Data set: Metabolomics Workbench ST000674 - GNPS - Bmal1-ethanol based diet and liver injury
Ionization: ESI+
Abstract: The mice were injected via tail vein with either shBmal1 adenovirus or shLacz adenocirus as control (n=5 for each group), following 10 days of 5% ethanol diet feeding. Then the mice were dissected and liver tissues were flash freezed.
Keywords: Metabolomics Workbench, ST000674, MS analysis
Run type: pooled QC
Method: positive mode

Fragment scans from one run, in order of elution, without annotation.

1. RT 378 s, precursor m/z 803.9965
BEGIN PEAKS
125.001; 1
146.983; 1
184.074; 60
185.078; 5
599.520; 1
621.487; 28
745.478; 29
782.570; 86
783.572; 100
784.576; 41
785.593; 2
END PEAKS

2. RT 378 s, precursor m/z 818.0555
BEGIN PEAKS
184.073; 80
185.075; 12
645.480; 11
745.489; 12
759.580; 35
769.476; 22
770.482; 15
782.580; 24
804.550; 18
806.565; 100
807.567; 66
808.578; 23
809.585; 12
818.055; 37
END PEAKS

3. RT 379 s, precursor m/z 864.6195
BEGIN PEAKS
184.074; 13
806.569; 100
846.622; 6
864.623; 24
END PEAKS

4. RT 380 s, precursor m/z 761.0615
BEGIN PEAKS
125.000; 4
184.073; 100
185.076; 30
186.078; 13
717.589; 4
739.570; 5
END PEAKS

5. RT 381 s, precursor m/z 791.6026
BEGIN PEAKS
184.073; 29
185.076; 3
606.552; 1
649.518; 2
650.521; 27
758.568; 5
759.569; 4
782.568; 100
783.571; 98
784.575; 13
END PEAKS

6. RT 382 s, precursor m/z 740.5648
BEGIN PEAKS
184.073; 1
313.274; 11
330.279; 1
599.503; 100
END PEAKS

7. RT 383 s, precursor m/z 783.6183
BEGIN PEAKS
86.098; 3
125.001; 8
184.073; 100
185.076; 40
496.338; 2
497.344; 2
781.063; 7
END PEAKS

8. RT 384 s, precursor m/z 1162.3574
BEGIN PEAKS
184.074; 13
758.569; 100
759.577; 27
760.575; 8
780.559; 2
781.555; 3
782.571; 32
783.573; 27
784.577; 10
806.569; 7
807.566; 5
808.584; 37
809.589; 6
1162.352; 7
END PEAKS

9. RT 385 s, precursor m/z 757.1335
BEGIN PEAKS
124.997; 4
184.074; 100
185.074; 13
615.541; 3
755.539; 14
END PEAKS

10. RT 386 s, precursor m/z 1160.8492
BEGIN PEAKS
184.074; 17
758.567; 100
759.567; 32
760.586; 7
780.550; 94
781.550; 66
782.568; 56
783.563; 12
783.590; 8
804.548; 64
805.556; 27
806.571; 14
808.594; 11
1160.833; 88
END PEAKS

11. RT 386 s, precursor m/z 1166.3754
BEGIN PEAKS
184.072; 8
758.567; 100
759.575; 18
782.566; 51
783.572; 9
END PEAKS

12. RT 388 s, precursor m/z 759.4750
BEGIN PEAKS
86.098; 4
125.001; 10
166.063; 2
184.073; 100
184.963; 2
185.075; 40
496.341; 2
497.343; 3
503.331; 2
576.504; 2
757.141; 11
END PEAKS

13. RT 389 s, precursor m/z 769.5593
BEGIN PEAKS
184.073; 29
502.326; 2
575.503; 4
580.537; 5
597.484; 14
626.523; 4
627.524; 4
628.527; 19
721.475; 17
722.484; 2
758.567; 100
759.573; 13
760.570; 3
769.568; 71
END PEAKS

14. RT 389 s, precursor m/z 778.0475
BEGIN PEAKS
184.074; 7
478.332; 13
479.329; 5
502.327; 14
503.336; 4
575.497; 5
576.499; 3
637.520; 15
649.423; 4
649.936; 3
737.459; 3
758.556; 3
759.586; 2
778.042; 100
END PEAKS

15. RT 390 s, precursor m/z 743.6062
BEGIN PEAKS
184.074; 18
601.518; 7
602.522; 100
END PEAKS

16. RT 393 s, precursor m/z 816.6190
BEGIN PEAKS
184.074; 15
758.569; 100
808.586; 2
816.610; 29
END PEAKS

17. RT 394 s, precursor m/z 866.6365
BEGIN PEAKS
184.074; 14
808.584; 100
848.651; 8
866.643; 29
END PEAKS

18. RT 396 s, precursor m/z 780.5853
BEGIN PEAKS
146.982; 8
184.074; 84
575.503; 18
597.486; 72
639.526; 7
721.478; 94
758.569; 100
759.572; 86
760.576; 6
END PEAKS

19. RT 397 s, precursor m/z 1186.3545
BEGIN PEAKS
184.073; 12
748.501; 9
758.572; 38
780.550; 46
781.552; 11
782.561; 13
784.583; 61
785.589; 9
804.547; 17
806.568; 85
807.571; 36
808.585; 37
830.563; 37
1186.348; 100
END PEAKS

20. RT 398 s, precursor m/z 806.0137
BEGIN PEAKS
125.001; 3
146.983; 3
184.074; 100
185.075; 7
601.506; 7
601.528; 5
623.500; 48
747.494; 65
747.573; 3
760.579; 3
784.584; 76
785.585; 97
786.591; 39
803.943; 2
END PEAKS

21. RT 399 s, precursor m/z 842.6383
BEGIN PEAKS
184.074; 13
784.585; 100
842.637; 18
END PEAKS

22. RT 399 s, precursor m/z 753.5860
BEGIN PEAKS
184.076; 1
570.520; 14
610.531; 1
611.528; 1
612.530; 5
694.510; 29
731.619; 1
753.585; 100
END PEAKS

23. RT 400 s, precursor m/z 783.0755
BEGIN PEAKS
86.098; 2
125.000; 3
184.074; 100
185.076; 5
747.496; 2
758.567; 7
759.576; 7
780.545; 7
781.557; 6
783.069; 3
END PEAKS

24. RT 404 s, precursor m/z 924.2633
BEGIN PEAKS
267.003; 3
281.051; 12
297.083; 3
341.016; 17
355.070; 21
371.100; 32
429.094; 25
445.119; 15
503.104; 4
519.141; 7
651.132; 2
889.197; 6
889.260; 4
924.274; 100
END PEAKS

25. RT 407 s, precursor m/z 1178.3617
BEGIN PEAKS
184.075; 7
742.577; 10
758.569; 10
766.576; 12
768.594; 12
772.584; 9
784.579; 30
785.596; 9
792.593; 8
806.539; 8
806.574; 19
814.569; 12
830.575; 7
1178.347; 100
END PEAKS

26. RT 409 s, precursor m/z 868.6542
BEGIN PEAKS
184.073; 12
810.599; 100
868.650; 19
END PEAKS

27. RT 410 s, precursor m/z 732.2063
BEGIN PEAKS
86.098; 2
124.999; 3
184.073; 100
185.076; 8
714.598; 4
730.253; 2
END PEAKS

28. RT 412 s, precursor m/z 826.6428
BEGIN PEAKS
184.073; 22
185.081; 2
766.592; 1
768.586; 100
794.601; 1
795.588; 1
808.576; 4
808.624; 1
END PEAKS

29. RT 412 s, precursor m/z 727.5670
BEGIN PEAKS
292.297; 4
293.306; 3
306.286; 4
337.273; 87
338.277; 95
339.291; 5
340.291; 4
390.277; 47
391.281; 46
460.286; 5
461.284; 4
585.516; 6
586.525; 100
709.530; 9
END PEAKS

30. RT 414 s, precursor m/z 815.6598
BEGIN PEAKS
184.074; 28
185.076; 2
186.078; 2
463.328; 10
674.516; 4
756.486; 6
757.608; 4
757.633; 5
761.571; 4
772.485; 4
772.512; 2
794.603; 2
797.643; 3
815.657; 100
END PEAKS
